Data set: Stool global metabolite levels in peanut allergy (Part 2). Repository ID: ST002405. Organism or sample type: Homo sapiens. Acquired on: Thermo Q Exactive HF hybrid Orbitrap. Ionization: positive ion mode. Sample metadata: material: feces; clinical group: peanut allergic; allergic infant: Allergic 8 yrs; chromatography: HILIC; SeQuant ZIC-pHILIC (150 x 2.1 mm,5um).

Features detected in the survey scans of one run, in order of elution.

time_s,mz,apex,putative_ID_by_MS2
337,197.092,1.1e6,C9H13N2O3+
337,300.145,9.4e5,C14H22NO6+
338,276.108,1.1e7,C11H18NO7+
338,158.081,4.0e6,C7H12NO3+
338,190.144,1.6e6,
341,133.097,5.0e6,
341,186.124,4.0e6,
341,300.143,1.0e6,C14H22NO6+
344,208.101,7.9e5,
348,224.092,1.7e6,C11H14NO4+
348,239.114,1.0e6,
349,155.082,2.7e7,
349,113.035,4.2e6,
349,169.061,1.8e6,C7H9N2O3+
349,210.113,8.4e5,
350,266.139,1.1e7,
350,280.154,4.4e6,C15H22NO4+
350,170.081,2.9e6,
350,244.118,1.1e6,C11H18NO5+
350,181.107,9.4e5,
355,178.090,1.3e7,
355,192.066,2.5e6,
355,178.108,1.8e6,
356,116.071,3.9e6,
356,229.119,8.6e5,C10H17N2O4+
356,498.304,8.3e5,
359,178.053,7.0e6,
359,134.081,3.9e6,
359,228.087,2.1e6,C10H14NO5+
361,188.092,1.1e7,
361,189.124,2.9e6,
361,171.102,1.5e6,
361,240.123,7.8e5,
363,154.050,4.4e7,
369,160.097,2.0e7,
369,100.076,9.8e6,
369,212.095,4.4e6,
369,264.144,4.1e6,
369,211.108,2.0e6,
369,204.123,7.8e5,
370,226.107,3.2e7,
370,172.097,4.4e6,C8H14NO3+
374,200.092,4.4e6,C9H14NO4+
375,223.108,3.5e6,C11H15N2O3+
375,229.119,2.3e6,
375,187.083,2.0e6,
375,241.118,1.6e6,C11H17N2O4+
375,228.123,1.1e6,C11H18NO4+
376,151.062,1.5e7,C6H7N4O+
378,214.155,3.4e6,
379,220.119,5.3e7,
379,206.103,9.8e5,C8H16NO5+
383,174.076,9.5e6,C7H12NO4+
383,245.096,2.6e6,
383,214.108,1.3e6,
383,252.123,1.2e6,
385,144.066,1.6e6,
386,198.076,9.4e5,
387,231.113,9.4e6,
387,136.062,6.5e6,
389,216.123,2.1e6,C10H18NO4+
389,212.103,1.7e6,
389,219.134,1.4e6,
389,215.139,1.0e6,
389,180.102,1.0e6,C10H14NO2+
389,188.165,9.6e5,
389,216.087,8.3e5,
395,137.046,1.1e7,
395,242.102,1.5e6,
397,185.092,1.7e6,C8H13N2O3+
397,242.114,1.1e6,
397,159.077,9.9e5,
399,240.087,5.8e6,C11H14NO5+
399,176.128,4.5e6,
399,74.061,2.7e6,
399,154.087,1.9e6,C8H12NO2+
399,156.066,1.6e6,
399,166.073,1.5e6,
399,187.108,1.0e6,C8H15N2O3+
399,168.066,9.1e5,
401,171.077,1.8e7,
401,212.095,5.0e6,
401,190.108,4.8e6,
401,188.128,3.0e6,
401,197.092,2.8e6,
401,212.140,1.3e6,
401,128.071,8.3e5,
402,202.108,8.6e6,
402,110.061,3.5e6,
402,234.170,2.1e6,
402,215.103,1.8e6,C9H15N2O4+
402,165.058,7.7e5,
403,194.085,9.6e5,
406,146.081,5.1e6,
406,637.322,1.1e6,
407,101.071,1.9e6,
407,164.092,1.9e6,C6H14NO4+
407,196.097,1.8e6,C10H14NO3+
407,176.092,1.4e6,
409,141.035,3.4e6,
